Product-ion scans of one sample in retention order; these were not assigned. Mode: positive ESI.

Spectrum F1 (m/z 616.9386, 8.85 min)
```
- 115.113:12
- 116.116:4
- 117.090:16
- 173.153:21
- 231.193:8
- 233.174:6
- 328.260:5
- 405.315:4
- 597.957:4
- 608.422:12
- 608.923:8
- 609.422:8
- 609.927:4
- 611.971:20
- 612.474:7
- 613.434:14
- 613.925:4
- 616.933:100
```

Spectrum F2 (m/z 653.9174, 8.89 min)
```
- 247.235:5
- 265.249:22
- 339.289:100
- 340.287:18
- 357.301:9
- 573.435:9
- 603.532:51
- 604.540:9
- 611.422:40
- 611.927:24
- 612.427:15
- 619.914:4
- 621.543:25
- 628.383:4
- 629.380:7
- 639.557:16
- 651.382:4
- 651.909:5
```

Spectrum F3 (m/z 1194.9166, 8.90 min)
```
- 97.063:2
- 115.110:4
- 117.090:2
- 173.153:5
- 175.131:2
- 231.196:3
- 250.212:1
- 275.234:1
- 289.233:1
- 331.203:1
- 347.280:2
- 423.331:1
- 581.414:1
- 594.653:1
- 611.212:1
- 982.673:1
- 1177.884:2
- 1194.902:100
```

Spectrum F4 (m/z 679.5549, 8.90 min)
```
- 157.122:21
- 199.139:12
- 214.154:7
- 229.151:7
- 231.195:7
- 261.716:9
- 270.220:7
- 337.099:9
- 365.137:8
- 436.356:7
- 439.205:7
- 611.422:40
- 611.928:23
- 612.426:9
- 663.445:22
- 664.462:8
- 665.464:8
- 679.548:100
```

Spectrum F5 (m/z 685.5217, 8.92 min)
```
- 157.117:20
- 199.203:10
- 215.161:11
- 385.251:13
- 548.327:11
- 611.422:46
- 611.923:32
- 612.424:16
- 619.413:12
- 677.496:16
- 682.386:13
- 682.830:14
- 683.164:16
- 683.387:11
- 683.494:17
- 683.887:10
- 683.990:12
- 685.514:100
```

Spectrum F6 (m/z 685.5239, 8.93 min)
```
- 117.089:7
- 134.116:7
- 157.121:33
- 215.164:15
- 339.226:7
- 369.252:8
- 371.237:9
- 611.425:56
- 611.921:29
- 612.430:21
- 613.436:9
- 619.403:11
- 677.001:8
- 677.993:10
- 682.979:21
- 683.171:11
- 683.481:24
- 685.514:100
```

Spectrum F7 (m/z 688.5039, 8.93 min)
```
- 115.076:19
- 157.123:15
- 235.158:13
- 284.282:9
- 371.222:8
- 377.782:12
- 394.806:11
- 611.427:21
- 611.927:10
- 612.426:15
- 677.505:19
- 679.489:8
- 685.435:13
- 685.516:100
- 686.017:81
- 686.452:9
- 686.514:47
- 688.496:67
```

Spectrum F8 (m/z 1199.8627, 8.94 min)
```
- 115.114:2
- 173.152:3
- 174.153:2
- 231.195:2
- 289.231:2
- 327.818:3
- 347.292:3
- 611.079:2
- 611.915:2
- 786.570:3
- 872.635:3
- 943.088:3
- 1178.897:2
- 1194.897:12
- 1195.906:19
- 1196.912:13
- 1197.911:6
- 1199.860:100
```

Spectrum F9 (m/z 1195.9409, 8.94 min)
```
- 117.091:33
- 158.967:38
- 173.151:100
- 174.158:40
- 482.943:36
- 610.411:36
- 611.924:42
- 678.354:38
- 786.076:49
- 787.047:42
- 825.311:38
- 912.615:55
- 931.668:56
- 1123.963:36
- 1147.958:36
- 1182.837:35
- 1192.996:44
- 1193.315:35
```

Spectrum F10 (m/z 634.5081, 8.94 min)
```
- 117.092:28
- 173.152:25
- 289.238:22
- 298.734:20
- 327.757:46
- 395.370:33
- 413.381:19
- 453.377:17
- 597.955:46
- 598.462:26
- 599.618:17
- 626.982:59
- 627.483:100
- 627.981:25
- 631.771:20
- 632.472:29
- 632.755:18
- 634.501:65
```

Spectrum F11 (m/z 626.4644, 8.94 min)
```
- 173.153:14
- 175.132:9
- 269.718:14
- 597.961:8
- 617.460:17
- 617.797:17
- 618.132:18
- 619.120:20
- 619.452:15
- 619.791:9
- 622.962:95
- 623.139:15
- 623.464:100
- 623.815:25
- 623.964:45
- 624.465:21
- 624.543:25
- 624.793:51
```

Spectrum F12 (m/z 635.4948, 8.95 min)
```
- 115.072:4
- 115.108:5
- 117.090:5
- 173.153:17
- 175.131:3
- 199.137:3
- 231.202:6
- 269.719:3
- 395.362:5
- 598.959:4
- 626.974:9
- 627.474:5
- 627.974:3
- 629.456:6
- 632.492:4
- 633.148:4
- 633.501:3
- 635.487:100
```

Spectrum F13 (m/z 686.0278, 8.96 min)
```
- 99.081:40
- 101.096:35
- 115.073:33
- 117.091:89
- 157.119:70
- 231.190:33
- 233.176:45
- 611.426:39
- 611.928:42
- 619.410:34
- 677.009:51
- 677.503:58
- 678.000:34
- 682.841:58
- 682.984:86
- 683.490:100
- 683.575:35
- 684.486:46
```

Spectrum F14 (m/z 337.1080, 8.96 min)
```
- 148.129:6
- 151.097:5
- 164.086:9
- 165.094:7
- 184.890:9
- 233.083:7
- 246.799:7
- 319.285:6
- 335.177:6
- 337.104:100
```

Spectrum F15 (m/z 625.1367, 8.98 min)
```
- 115.110:25
- 117.090:15
- 173.152:26
- 175.130:13
- 231.193:22
- 233.176:16
- 269.718:22
- 270.221:14
- 328.264:14
- 617.464:27
- 617.802:42
- 618.135:15
- 619.119:15
- 619.451:21
- 622.962:59
- 623.140:38
- 623.473:100
- 625.129:92
```

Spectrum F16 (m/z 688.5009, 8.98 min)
```
- 115.073:12
- 116.076:7
- 137.058:7
- 157.120:12
- 173.146:10
- 264.179:13
- 368.133:7
- 597.396:8
- 611.424:12
- 612.525:9
- 676.999:8
- 677.505:14
- 679.473:10
- 685.516:62
- 686.016:100
- 686.518:31
- 686.610:8
- 688.495:55
```

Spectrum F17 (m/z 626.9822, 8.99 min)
```
- 117.090:19
- 173.152:37
- 214.156:13
- 231.195:20
- 233.175:18
- 269.717:16
- 298.739:24
- 327.760:16
- 619.119:20
- 619.451:17
- 619.786:14
- 623.476:20
- 623.809:16
- 624.145:12
- 624.795:100
- 625.127:81
- 625.464:37
- 626.975:40
```

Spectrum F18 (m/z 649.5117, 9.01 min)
```
- 115.110:4
- 117.092:5
- 173.152:7
- 232.183:4
- 337.103:11
- 347.281:5
- 627.461:4
- 628.425:3
- 637.440:5
- 640.987:7
- 641.495:5
- 645.953:12
- 646.199:3
- 646.452:11
- 646.952:9
- 646.996:4
- 647.459:11
- 649.503:100
```

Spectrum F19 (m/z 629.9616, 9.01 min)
```
- 115.111:33
- 117.091:30
- 173.153:69
- 175.132:16
- 231.194:38
- 233.173:21
- 269.719:27
- 272.195:14
- 289.237:13
- 298.740:29
- 327.759:23
- 626.780:15
- 626.974:100
- 627.113:17
- 627.476:70
- 627.980:49
- 628.429:13
- 629.955:40
```

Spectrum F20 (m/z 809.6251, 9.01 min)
```
- 115.110:69
- 117.089:100
- 137.110:26
- 157.124:50
- 173.153:96
- 174.158:42
- 175.132:64
- 231.196:67
- 233.177:42
- 234.171:34
- 270.734:28
- 289.248:26
- 349.259:32
- 401.248:35
- 429.285:52
- 807.533:31
- 807.942:37
- 808.108:28
```

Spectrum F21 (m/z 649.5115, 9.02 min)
```
- 115.111:3
- 173.153:8
- 231.190:2
- 337.106:2
- 627.471:3
- 637.440:2
- 637.947:2
- 640.989:4
- 641.492:5
- 641.993:3
- 645.797:1
- 645.952:9
- 646.456:13
- 646.958:9
- 647.460:4
- 647.918:2
- 647.961:2
- 649.505:100
```

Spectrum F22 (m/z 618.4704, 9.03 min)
```
- 115.111:42
- 117.091:43
- 159.136:10
- 173.154:100
- 174.157:20
- 175.132:37
- 231.193:42
- 233.173:54
- 234.179:10
- 289.234:14
- 291.215:52
- 298.740:12
- 349.254:20
- 407.299:14
- 465.340:11
- 523.382:13
- 541.402:10
- 618.464:13
```

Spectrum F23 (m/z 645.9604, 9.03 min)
```
- 115.111:9
- 117.090:6
- 173.153:10
- 231.193:6
- 280.179:4
- 309.205:4
- 327.757:4
- 463.359:4
- 611.409:4
- 637.439:8
- 640.994:13
- 641.491:4
- 641.951:16
- 641.998:4
- 642.446:13
- 642.942:8
- 644.133:6
- 645.952:100
```

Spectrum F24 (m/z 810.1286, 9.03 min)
```
- 101.092:32
- 115.071:26
- 115.111:75
- 117.090:100
- 173.153:79
- 175.134:68
- 231.194:47
- 233.173:29
- 247.195:26
- 291.236:22
- 292.224:32
- 543.383:22
- 620.447:25
- 640.447:40
- 641.443:25
- 795.538:24
- 807.090:25
- 808.587:24
```

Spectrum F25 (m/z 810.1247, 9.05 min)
```
- 115.073:6
- 115.110:11
- 117.088:12
- 173.151:26
- 174.157:8
- 175.130:6
- 231.195:16
- 369.261:4
- 407.314:4
- 423.335:5
- 640.446:12
- 640.946:9
- 641.945:5
- 679.470:4
- 783.553:4
- 801.104:5
- 801.599:4
- 810.114:100
```

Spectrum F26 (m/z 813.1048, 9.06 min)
```
- 115.112:23
- 117.091:10
- 173.155:20
- 175.127:5
- 231.192:12
- 269.724:6
- 298.734:6
- 371.247:9
- 640.442:10
- 640.941:16
- 641.441:16
- 726.411:6
- 809.614:100
- 809.962:9
- 810.117:84
- 810.615:78
- 811.118:36
- 813.096:55
```

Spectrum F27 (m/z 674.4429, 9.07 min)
```
- 117.091:12
- 298.741:10
- 299.240:10
- 330.234:9
- 337.097:19
- 627.479:11
- 629.457:14
- 640.442:96
- 640.807:9
- 640.947:100
- 641.448:33
- 654.940:9
- 662.974:11
- 663.983:22
- 665.452:13
- 671.494:17
- 672.002:39
- 672.505:25
```

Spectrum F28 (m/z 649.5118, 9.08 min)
```
- 115.110:3
- 117.090:3
- 173.152:7
- 233.172:2
- 289.235:1
- 626.973:2
- 627.478:1
- 637.943:2
- 640.992:5
- 641.491:3
- 641.994:1
- 642.503:1
- 645.953:15
- 646.453:11
- 646.956:7
- 647.456:5
- 647.958:3
- 649.504:100
```

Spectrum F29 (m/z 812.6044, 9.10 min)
```
- 115.110:10
- 117.090:5
- 173.153:14
- 175.135:5
- 231.195:5
- 233.174:9
- 289.243:3
- 298.742:3
- 371.240:3
- 640.444:9
- 640.948:3
- 641.449:3
- 737.497:3
- 795.544:3
- 809.615:65
- 810.117:100
- 810.613:45
- 812.596:56
```

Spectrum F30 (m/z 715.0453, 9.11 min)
```
- 157.121:12
- 505.340:15
- 635.495:13
- 637.974:28
- 640.445:100
- 640.945:68
- 641.444:49
- 641.959:19
- 642.449:15
- 691.408:15
- 711.924:14
- 711.997:25
- 712.404:11
- 712.506:12
- 712.925:12
- 713.002:12
- 713.410:15
- 715.037:45
```

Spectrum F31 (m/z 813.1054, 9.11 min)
```
- 115.111:8
- 117.091:7
- 173.152:15
- 231.195:9
- 233.175:4
- 311.222:3
- 347.279:3
- 545.357:4
- 640.442:5
- 640.943:5
- 801.110:4
- 801.597:5
- 802.104:3
- 809.612:72
- 810.118:100
- 810.617:64
- 811.119:26
- 813.095:41
```

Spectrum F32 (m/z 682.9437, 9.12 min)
```
- 115.111:8
- 117.092:12
- 173.151:8
- 233.172:8
- 337.098:8
- 624.411:7
- 627.472:9
- 628.422:9
- 640.443:100
- 640.945:74
- 641.447:43
- 641.948:12
- 648.427:7
- 656.931:9
- 675.846:7
- 679.526:11
- 680.516:8
- 681.183:15
```

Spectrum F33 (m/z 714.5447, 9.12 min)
```
- 117.092:20
- 157.122:15
- 199.165:8
- 251.178:7
- 349.259:9
- 638.474:7
- 640.445:53
- 640.947:60
- 641.447:24
- 641.956:8
- 706.531:8
- 710.905:13
- 711.922:16
- 711.996:15
- 712.506:8
- 712.910:8
- 713.006:10
- 714.539:100
```

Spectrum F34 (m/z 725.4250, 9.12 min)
```
- 249.072:5
- 255.230:8
- 256.238:5
- 385.788:5
- 415.316:5
- 514.373:5
- 568.918:5
- 633.526:5
- 640.444:100
- 640.947:78
- 641.446:39
- 641.944:18
- 642.444:8
- 721.880:7
- 722.598:10
- 723.040:6
- 723.610:8
- 725.423:9
```

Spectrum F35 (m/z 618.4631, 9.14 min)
```
- 108.083:6
- 115.075:11
- 115.110:30
- 117.090:24
- 173.153:100
- 174.156:17
- 175.132:21
- 231.194:33
- 233.173:39
- 234.175:10
- 289.238:8
- 291.215:23
- 292.219:8
- 349.258:17
- 407.297:16
- 465.342:10
- 523.380:7
- 618.463:7
```

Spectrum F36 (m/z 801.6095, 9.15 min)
```
- 115.111:21
- 117.092:16
- 159.139:13
- 173.153:44
- 175.129:16
- 231.195:16
- 233.175:14
- 289.235:12
- 291.219:14
- 298.739:13
- 299.237:11
- 640.440:14
- 640.943:11
- 797.622:11
- 798.265:14
- 798.604:17
- 799.578:21
- 801.600:100
```

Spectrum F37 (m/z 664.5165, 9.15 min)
```
- 115.111:15
- 117.089:10
- 173.154:15
- 174.157:7
- 175.130:9
- 203.168:5
- 231.193:7
- 233.173:7
- 349.253:6
- 627.976:7
- 656.003:7
- 656.997:7
- 658.468:7
- 659.472:6
- 661.465:6
- 661.819:8
- 662.502:16
- 664.509:100
```

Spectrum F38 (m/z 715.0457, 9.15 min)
```
- 99.078:12
- 157.122:13
- 291.218:9
- 353.234:7
- 640.446:41
- 640.941:29
- 641.443:20
- 641.960:8
- 706.522:7
- 707.017:10
- 711.920:12
- 712.010:14
- 712.517:9
- 712.925:10
- 713.005:8
- 713.416:6
- 713.475:6
- 715.040:100
```

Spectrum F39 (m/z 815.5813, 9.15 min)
```
- 115.111:4
- 117.090:2
- 173.152:7
- 174.158:3
- 231.193:3
- 371.242:2
- 445.315:2
- 543.383:3
- 803.595:2
- 811.124:3
- 811.618:3
- 812.092:85
- 812.594:100
- 813.096:80
- 813.596:32
- 815.571:40
```

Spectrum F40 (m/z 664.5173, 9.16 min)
```
- 115.111:8
- 116.115:5
- 117.090:6
- 173.151:5
- 175.132:5
- 231.192:5
- 233.171:5
- 234.179:5
- 269.718:5
- 298.735:4
- 655.998:7
- 656.499:13
- 656.831:4
- 656.996:6
- 661.839:4
- 662.180:5
- 662.502:10
- 664.508:100
```

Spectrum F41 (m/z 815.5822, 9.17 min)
```
- 115.111:4
- 173.152:7
- 214.154:2
- 231.193:2
- 811.617:4
- 812.092:80
- 812.594:100
- 813.096:64
- 813.595:17
- 815.572:20
```

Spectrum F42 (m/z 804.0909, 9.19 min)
```
- 115.111:36
- 117.090:34
- 173.152:80
- 175.134:21
- 231.195:48
- 233.175:26
- 269.716:16
- 289.237:30
- 298.738:19
- 327.761:14
- 356.782:14
- 385.802:12
- 800.930:14
- 801.101:96
- 801.599:100
- 801.912:14
- 802.102:71
- 804.083:34
```

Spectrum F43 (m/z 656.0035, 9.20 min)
```
- 115.112:15
- 117.091:7
- 173.153:42
- 174.155:16
- 175.132:14
- 231.193:24
- 233.173:19
- 269.719:20
- 289.237:7
- 291.218:8
- 298.740:18
- 299.237:10
- 328.266:7
- 356.786:10
- 359.254:9
- 652.489:12
- 652.988:9
- 655.996:100
```

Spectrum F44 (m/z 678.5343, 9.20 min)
```
- 115.113:8
- 117.090:8
- 173.155:18
- 231.198:4
- 233.178:5
- 337.103:10
- 365.135:10
- 366.135:7
- 640.443:5
- 640.948:4
- 670.520:5
- 671.510:6
- 674.972:12
- 675.484:13
- 675.975:9
- 676.178:5
- 676.976:7
- 678.526:100
```

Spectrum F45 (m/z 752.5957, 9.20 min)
```
- 131.106:10
- 214.161:10
- 219.218:12
- 227.200:100
- 228.201:39
- 233.170:11
- 298.746:13
- 299.230:11
- 386.777:10
- 450.503:10
- 669.473:19
- 669.960:29
- 677.991:11
- 737.508:13
- 743.060:11
- 750.531:13
- 751.058:11
- 752.587:92
```

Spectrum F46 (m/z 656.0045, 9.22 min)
```
- 115.111:16
- 117.090:9
- 173.152:33
- 175.132:8
- 231.194:20
- 233.174:17
- 243.175:6
- 269.717:25
- 270.219:8
- 272.194:5
- 289.233:7
- 298.739:10
- 299.242:6
- 301.216:6
- 327.760:12
- 328.257:6
- 356.782:7
- 655.997:100
```

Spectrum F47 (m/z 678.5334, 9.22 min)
```
- 115.110:7
- 117.090:5
- 173.152:10
- 231.194:4
- 233.175:2
- 289.241:2
- 337.106:4
- 365.133:4
- 655.993:4
- 670.007:4
- 670.513:3
- 674.974:12
- 675.475:14
- 675.839:5
- 675.978:10
- 676.186:5
- 676.480:9
- 678.525:100
```

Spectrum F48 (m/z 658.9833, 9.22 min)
```
- 115.111:24
- 117.090:24
- 173.152:42
- 175.133:10
- 214.153:10
- 231.195:31
- 233.174:24
- 269.719:20
- 270.222:10
- 289.235:17
- 298.739:20
- 299.240:11
- 327.762:14
- 330.238:15
- 347.280:12
- 655.997:100
- 656.497:87
- 657.001:39
```

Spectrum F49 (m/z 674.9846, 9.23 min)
```
- 115.112:44
- 117.090:21
- 159.138:21
- 173.152:51
- 231.198:31
- 233.175:17
- 337.103:21
- 640.442:18
- 666.461:29
- 666.951:21
- 667.457:23
- 670.017:30
- 670.461:17
- 670.512:26
- 670.967:100
- 671.471:25
- 671.974:29
- 672.486:36
```

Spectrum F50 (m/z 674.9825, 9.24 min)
```
- 115.111:18
- 117.091:6
- 173.153:19
- 175.132:5
- 231.195:5
- 232.201:5
- 271.129:5
- 365.133:5
- 656.517:4
- 666.463:6
- 666.965:7
- 667.456:6
- 670.009:10
- 670.967:26
- 671.473:18
- 671.981:10
- 672.500:4
- 674.974:100
```

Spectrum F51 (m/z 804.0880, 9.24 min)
```
- 115.111:36
- 117.090:31
- 173.153:65
- 174.157:11
- 175.131:23
- 231.196:42
- 233.174:21
- 269.718:17
- 289.237:18
- 298.737:11
- 301.219:10
- 327.759:12
- 347.275:10
- 405.321:11
- 801.100:83
- 801.605:100
- 802.102:60
- 804.078:45
```

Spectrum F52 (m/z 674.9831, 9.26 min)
```
- 115.113:10
- 117.089:6
- 173.152:10
- 174.152:3
- 231.193:4
- 255.227:2
- 347.277:2
- 503.297:2
- 655.995:3
- 666.463:4
- 666.962:5
- 670.017:7
- 670.514:5
- 670.969:18
- 671.469:16
- 671.973:6
- 672.518:3
- 674.975:100
```

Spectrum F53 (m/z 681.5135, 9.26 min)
```
- 115.110:3
- 117.089:5
- 173.152:7
- 231.193:2
- 670.012:4
- 670.516:3
- 677.954:6
- 678.454:6
- 678.526:100
- 678.958:3
- 679.027:80
- 679.527:33
- 681.507:32
```

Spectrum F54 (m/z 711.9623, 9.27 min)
```
- 99.083:8
- 170.092:9
- 179.073:8
- 219.030:9
- 228.202:12
- 282.280:8
- 365.135:9
- 455.224:9
- 668.278:13
- 669.466:90
- 669.966:100
- 670.466:37
- 670.969:10
- 677.955:12
- 684.467:9
- 708.549:9
- 709.513:16
- 710.031:29
```

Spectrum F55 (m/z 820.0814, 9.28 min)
```
- 115.111:46
- 117.091:22
- 118.092:20
- 173.153:48
- 271.172:12
- 289.241:15
- 298.748:13
- 544.354:12
- 669.465:62
- 669.968:21
- 787.383:14
- 815.066:13
- 815.575:36
- 816.073:69
- 816.580:72
- 817.080:46
- 817.602:15
- 820.082:100
```

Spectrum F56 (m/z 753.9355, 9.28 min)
```
- 97.065:3
- 115.112:3
- 227.202:3
- 233.176:3
- 283.284:3
- 464.802:4
- 646.447:3
- 669.341:4
- 669.465:100
- 669.967:70
- 670.325:3
- 670.467:26
- 670.966:15
- 677.460:6
- 686.447:3
- 712.454:3
- 750.605:4
- 751.570:6
```

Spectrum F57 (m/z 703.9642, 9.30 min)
```
- 173.147:5
- 175.131:8
- 231.127:7
- 233.175:6
- 338.717:7
- 458.322:6
- 669.465:100
- 669.965:70
- 670.470:34
- 670.972:12
- 683.958:7
- 684.961:10
- 686.430:6
- 700.517:9
- 700.956:7
- 701.016:16
- 702.441:9
- 703.956:11
```

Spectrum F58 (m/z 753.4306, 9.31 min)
```
- 134.086:3
- 233.174:3
- 437.986:3
- 666.979:4
- 667.994:3
- 668.402:3
- 668.480:4
- 669.374:4
- 669.465:100
- 669.969:79
- 670.467:40
- 670.698:4
- 670.969:11
- 671.471:14
- 711.950:3
- 750.425:3
- 750.922:4
- 751.582:3
```

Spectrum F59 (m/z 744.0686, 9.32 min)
```
- 664.505:16
- 666.987:31
- 667.489:11
- 669.462:100
- 669.965:63
- 670.468:42
- 677.461:11
- 677.955:16
- 735.064:13
- 735.535:11
- 740.430:12
- 740.873:21
- 740.926:11
- 741.027:13
- 741.429:21
- 741.535:13
- 742.036:14
- 742.535:11
```

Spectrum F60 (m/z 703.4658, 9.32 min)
```
- 104.080:6
- 117.091:5
- 305.126:6
- 655.999:8
- 669.463:100
- 669.626:6
- 669.967:73
- 670.470:35
- 670.970:15
- 683.959:8
- 684.475:7
- 694.852:6
- 699.451:6
- 700.520:14
- 701.021:12
- 701.429:6
- 701.551:9
- 703.461:28
```

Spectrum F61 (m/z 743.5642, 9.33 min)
```
- 115.074:16
- 117.093:18
- 157.125:13
- 173.150:15
- 664.520:19
- 666.988:31
- 669.465:100
- 669.968:59
- 670.465:20
- 670.970:14
- 735.046:14
- 739.929:26
- 740.875:15
- 740.930:25
- 741.022:18
- 741.222:25
- 741.534:17
- 743.556:55
```

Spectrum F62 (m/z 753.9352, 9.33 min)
```
- 129.093:4
- 299.237:3
- 445.340:3
- 552.446:3
- 623.324:3
- 669.397:5
- 669.466:100
- 669.835:5
- 669.965:70
- 670.228:3
- 670.397:4
- 670.468:38
- 670.967:15
- 671.472:4
- 671.967:5
- 677.937:5
- 751.555:5
- 752.061:6
```

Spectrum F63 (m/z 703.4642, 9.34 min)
```
- 173.157:7
- 270.224:6
- 365.134:16
- 386.886:6
- 619.908:7
- 656.001:9
- 656.494:8
- 669.467:100
- 669.821:7
- 669.966:86
- 670.470:37
- 677.955:6
- 683.951:9
- 699.941:10
- 700.041:6
- 700.520:24
- 700.860:6
- 703.456:26
```

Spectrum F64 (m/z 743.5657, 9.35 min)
```
- 115.112:13
- 158.124:13
- 309.274:20
- 315.171:16
- 664.507:14
- 666.991:21
- 669.466:58
- 669.965:80
- 670.469:25
- 670.958:14
- 740.595:13
- 740.873:27
- 740.923:16
- 741.022:31
- 741.208:14
- 741.637:13
- 742.045:20
- 743.556:100
```

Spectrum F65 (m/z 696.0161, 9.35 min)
```
- 102.064:6
- 173.153:13
- 231.190:7
- 233.173:7
- 656.500:12
- 659.491:7
- 669.470:21
- 669.965:17
- 670.969:7
- 685.014:10
- 685.509:11
- 686.017:8
- 688.001:18
- 692.539:9
- 693.046:23
- 693.531:100
- 694.035:56
- 694.438:7
```

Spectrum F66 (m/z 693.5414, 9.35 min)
```
- 115.111:11
- 117.089:8
- 173.153:12
- 233.174:11
- 289.238:7
- 365.140:7
- 472.869:6
- 543.390:6
- 655.995:7
- 658.991:7
- 669.456:10
- 669.966:8
- 679.452:8
- 686.029:10
- 687.996:7
- 690.118:8
- 691.525:7
- 693.533:100
```

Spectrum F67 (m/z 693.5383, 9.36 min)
```
- 115.110:6
- 117.091:5
- 173.150:10
- 175.132:5
- 231.197:2
- 269.722:3
- 299.243:3
- 669.463:3
- 685.011:9
- 685.521:5
- 686.019:3
- 687.497:3
- 687.996:3
- 688.504:3
- 690.018:3
- 690.992:3
- 691.193:3
- 693.530:100
```

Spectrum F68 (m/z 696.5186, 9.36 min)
```
- 115.111:12
- 173.154:34
- 175.132:7
- 231.195:5
- 233.174:7
- 347.285:5
- 414.825:6
- 429.281:5
- 669.468:9
- 669.966:9
- 685.013:11
- 685.519:16
- 687.491:5
- 693.044:6
- 693.531:100
- 694.032:82
- 694.533:73
- 696.511:56
```

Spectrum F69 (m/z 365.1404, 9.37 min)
```
- 105.038:4
- 107.967:3
- 243.101:3
- 365.135:100
```

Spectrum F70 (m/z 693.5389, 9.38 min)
```
- 115.111:5
- 117.092:2
- 173.153:7
- 175.132:2
- 231.197:2
- 233.172:4
- 243.176:1
- 272.195:2
- 298.736:1
- 429.287:1
- 543.374:1
- 685.019:8
- 685.519:4
- 686.019:4
- 687.498:2
- 690.831:1
- 691.524:1
- 693.530:100
```

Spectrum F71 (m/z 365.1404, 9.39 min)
```
- 141.122:3
- 187.151:3
- 219.869:3
- 243.094:3
- 365.135:100
```

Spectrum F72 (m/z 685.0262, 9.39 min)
```
- 115.111:24
- 117.090:34
- 173.153:50
- 231.194:29
- 289.237:22
- 298.737:22
- 675.843:26
- 677.496:18
- 678.159:19
- 680.999:21
- 681.512:92
- 681.854:52
- 682.008:36
- 682.184:40
- 682.837:96
- 683.171:100
- 683.505:62
- 685.020:57
```

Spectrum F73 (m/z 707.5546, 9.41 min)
```
- 117.088:6
- 227.202:5
- 255.236:6
- 283.261:8
- 307.265:7
- 365.135:42
- 366.139:8
- 667.467:7
- 669.469:11
- 669.968:6
- 699.525:5
- 703.993:23
- 704.497:19
- 704.611:8
- 704.996:16
- 705.507:6
- 705.998:6
- 707.545:100
```

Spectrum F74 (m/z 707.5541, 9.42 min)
```
- 117.089:6
- 173.154:8
- 228.202:6
- 233.175:6
- 281.244:5
- 283.259:5
- 365.136:17
- 366.139:8
- 669.459:5
- 669.957:4
- 699.029:5
- 699.537:7
- 703.994:21
- 704.498:19
- 705.001:19
- 705.497:9
- 705.596:4
- 707.546:100
```

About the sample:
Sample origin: Homo sapiens
Instrument: maXis
Study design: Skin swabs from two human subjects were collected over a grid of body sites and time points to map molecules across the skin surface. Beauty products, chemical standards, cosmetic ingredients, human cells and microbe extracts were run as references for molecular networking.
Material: skin swab
Data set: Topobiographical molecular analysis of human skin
